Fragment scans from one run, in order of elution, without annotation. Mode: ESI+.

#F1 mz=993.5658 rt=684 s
Ion m/z	intensity
325.2741	100
326.2773	20
479.2765	19
497.2869	13
461.2659	7
155.0106	6
339.2893	6
313.2740	4

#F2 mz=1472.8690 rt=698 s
Ion m/z	intensity
311.2582	100
452.2768	54
962.5719	27

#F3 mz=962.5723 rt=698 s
Ion m/z	intensity
311.2582	100
452.2769	49
312.2616	19

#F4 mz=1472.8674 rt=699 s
Ion m/z	intensity
311.2581	100
452.2770	55
962.5707	26
312.2614	19

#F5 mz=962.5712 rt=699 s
Ion m/z	intensity
311.2581	100
452.2764	55
312.2613	19
453.2797	12

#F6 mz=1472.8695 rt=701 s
Ion m/z	intensity
311.2581	100
452.2769	57
962.5704	26
312.2617	18

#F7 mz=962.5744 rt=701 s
Ion m/z	intensity
311.2584	100
452.2766	56
312.2617	21
453.2797	12

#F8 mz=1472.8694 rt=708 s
Ion m/z	intensity
452.2769	100
311.2581	68
962.5711	41
434.2666	11

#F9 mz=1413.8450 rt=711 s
Ion m/z	intensity
452.2773	100
903.5453	44
311.2585	38
434.2674	13
1413.8423	5

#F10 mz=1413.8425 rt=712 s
Ion m/z	intensity
452.2773	100
903.5455	40
311.2584	32
434.2666	14
1413.8401	5

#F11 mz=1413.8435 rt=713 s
Ion m/z	intensity
452.2772	100
311.2584	29
903.5450	27
453.2804	22
434.2668	15

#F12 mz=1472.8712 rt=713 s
Ion m/z	intensity
452.2767	100
962.5699	33
311.2578	27
434.2662	14

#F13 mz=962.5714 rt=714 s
Ion m/z	intensity
452.2767	100
311.2581	62
453.2798	22
312.2614	12
434.2663	4
280.2638	4

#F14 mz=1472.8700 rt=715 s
Ion m/z	intensity
452.2769	100
962.5708	34
311.2582	24
434.2661	15

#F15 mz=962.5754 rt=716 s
Ion m/z	intensity
452.2765	100
311.2579	57
453.2797	22
312.2613	11
434.2662	4

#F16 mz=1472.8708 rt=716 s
Ion m/z	intensity
452.2766	100
962.5695	34
311.2581	23
434.2663	15

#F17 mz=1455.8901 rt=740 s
Ion m/z	intensity
325.2743	100
466.2932	47
931.5773	29
1455.8901	6

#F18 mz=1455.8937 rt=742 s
Ion m/z	intensity
325.2736	100
466.2926	50
931.5754	29
1455.8866	6

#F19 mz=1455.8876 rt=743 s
Ion m/z	intensity
325.2737	100
466.2927	46
931.5768	29
1455.8894	6

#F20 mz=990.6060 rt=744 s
Ion m/z	intensity
325.2739	100
466.2923	49
326.2774	20

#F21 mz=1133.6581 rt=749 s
Ion m/z	intensity
173.0927	100
609.3517	72
339.2905	19

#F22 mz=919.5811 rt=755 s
Ion m/z	intensity
313.2748	100
466.2935	87
325.2747	64
454.2932	39
919.5764	13
216.0645	6

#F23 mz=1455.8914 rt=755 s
Ion m/z	intensity
466.2939	100
931.5782	34
325.2745	19
448.2836	15
1455.8920	7

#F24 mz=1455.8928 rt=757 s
Ion m/z	intensity
466.2927	100
931.5764	35
325.2741	20
448.2825	15
1455.8893	7

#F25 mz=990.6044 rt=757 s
Ion m/z	intensity
466.2925	100
325.2739	61
467.2959	24
294.2797	5
448.2822	4

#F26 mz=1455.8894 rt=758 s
Ion m/z	intensity
466.2932	100
931.5763	39
325.2746	21
448.2827	15
1455.8906	7

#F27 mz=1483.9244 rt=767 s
Ion m/z	intensity
339.2898	100
480.3092	63
959.6080	30
1483.9213	7

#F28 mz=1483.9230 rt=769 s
Ion m/z	intensity
339.2899	100
480.3090	67
959.6083	30
1483.9214	7

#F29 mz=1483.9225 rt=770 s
Ion m/z	intensity
339.2896	100
480.3084	65
959.6082	29
340.2928	21
1483.9202	7

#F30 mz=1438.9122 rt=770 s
Ion m/z	intensity
339.2895	100
480.3086	55
959.6074	21
1438.9081	12

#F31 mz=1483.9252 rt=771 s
Ion m/z	intensity
339.2892	100
480.3079	65
959.6056	28
340.2924	20
1483.9164	7

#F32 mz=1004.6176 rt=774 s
Ion m/z	intensity
184.0739	100
339.2898	99
480.3085	53
522.3555	43
340.2933	21
185.0771	7

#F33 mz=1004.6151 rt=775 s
Ion m/z	intensity
339.2898	100
184.0738	98
480.3084	52
522.3554	42
340.2933	22
185.0771	8

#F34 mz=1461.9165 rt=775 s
Ion m/z	intensity
339.2897	100
480.3098	62
959.6059	21
522.3565	12
1438.9106	7
933.5939	5

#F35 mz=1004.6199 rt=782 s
Ion m/z	intensity
480.3065	100
339.2887	76
184.0732	58
522.3533	39
104.1070	6
308.2944	4

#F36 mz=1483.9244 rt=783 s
Ion m/z	intensity
480.3082	100
959.6079	35
339.2892	27
462.2976	12
1483.9208	7

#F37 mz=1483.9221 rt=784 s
Ion m/z	intensity
480.3099	100
959.6112	33
339.2906	23
462.2997	12
1483.9247	7
522.3571	5

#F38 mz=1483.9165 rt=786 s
Ion m/z	intensity
480.3099	100
959.6104	36
339.2909	23
462.2992	12
522.3572	9
1483.9235	7

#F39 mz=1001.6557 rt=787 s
Ion m/z	intensity
522.3571	100
184.0744	47
104.1076	22
480.3103	9
339.2910	6

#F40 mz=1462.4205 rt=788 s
Ion m/z	intensity
480.3102	100
522.3580	24
959.6127	22
339.2904	20
462.3006	11
1438.9160	8

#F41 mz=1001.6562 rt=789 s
Ion m/z	intensity
522.3571	100
184.0743	39
104.1075	23
480.3102	5

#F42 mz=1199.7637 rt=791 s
Ion m/z	intensity
480.3105	100
339.2910	69
959.6122	64
462.3002	15
216.0640	5

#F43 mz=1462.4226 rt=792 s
Ion m/z	intensity
480.3102	100
522.3580	35
959.6093	23
339.2914	18
462.3005	10
1438.9136	10

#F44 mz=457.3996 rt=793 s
Ion m/z	intensity
457.4016	100
116.0713	46
70.0652	19
112.0769	8
88.0769	4

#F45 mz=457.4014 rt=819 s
Ion m/z	intensity
457.3997	100
116.0710	48
70.0648	13
88.0758	5

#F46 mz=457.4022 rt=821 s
Ion m/z	intensity
457.3988	100
116.0706	41
70.0648	14
112.0764	6
88.0758	4

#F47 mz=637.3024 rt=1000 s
Ion m/z	intensity
637.3054	100
337.0242	61
393.0874	48
581.2433	24
147.1173	23
525.1826	17
239.0472	11
163.0156	3

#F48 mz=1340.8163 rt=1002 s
Ion m/z	intensity
549.4879	100
704.5220	94
521.4572	30
523.4727	23
535.4731	18
156.0421	6
678.5073	5

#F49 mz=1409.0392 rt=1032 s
Ion m/z	intensity
549.4874	100
704.5216	20

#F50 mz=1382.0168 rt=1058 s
Ion m/z	intensity
549.4870	100
523.4715	53
1382.0168	43
1380.0037	19
704.5222	17
678.5038	8
156.0421	7
535.4738	4

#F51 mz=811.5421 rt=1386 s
Ion m/z	intensity
195.0035	100
811.5432	38
197.0814	20
95.0860	5

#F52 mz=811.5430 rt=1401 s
Ion m/z	intensity
195.0034	100
811.5453	38
197.0814	14
95.0863	5

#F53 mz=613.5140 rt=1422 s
Ion m/z	intensity
115.0866	100
613.5134	83
70.0646	24
97.1015	4

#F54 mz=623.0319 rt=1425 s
Ion m/z	intensity
540.0059	100
477.9890	54
393.9704	52
475.9943	40
558.0164	34
455.9873	33
413.9769	32
331.9544	29
415.9725	26
351.9599	22
289.9431	19
269.9376	17
290.9269	12
353.9555	11

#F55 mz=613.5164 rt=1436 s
Ion m/z	intensity
115.0865	100
613.5140	78
70.0647	27
338.2708	15

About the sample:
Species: Halomonas
Mass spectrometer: impact II
Study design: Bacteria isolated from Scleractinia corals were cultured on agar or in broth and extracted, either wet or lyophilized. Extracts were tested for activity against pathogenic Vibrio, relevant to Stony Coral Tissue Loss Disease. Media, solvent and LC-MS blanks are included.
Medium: agar
Strain: Cn-5-12
Extract: Wet
Study: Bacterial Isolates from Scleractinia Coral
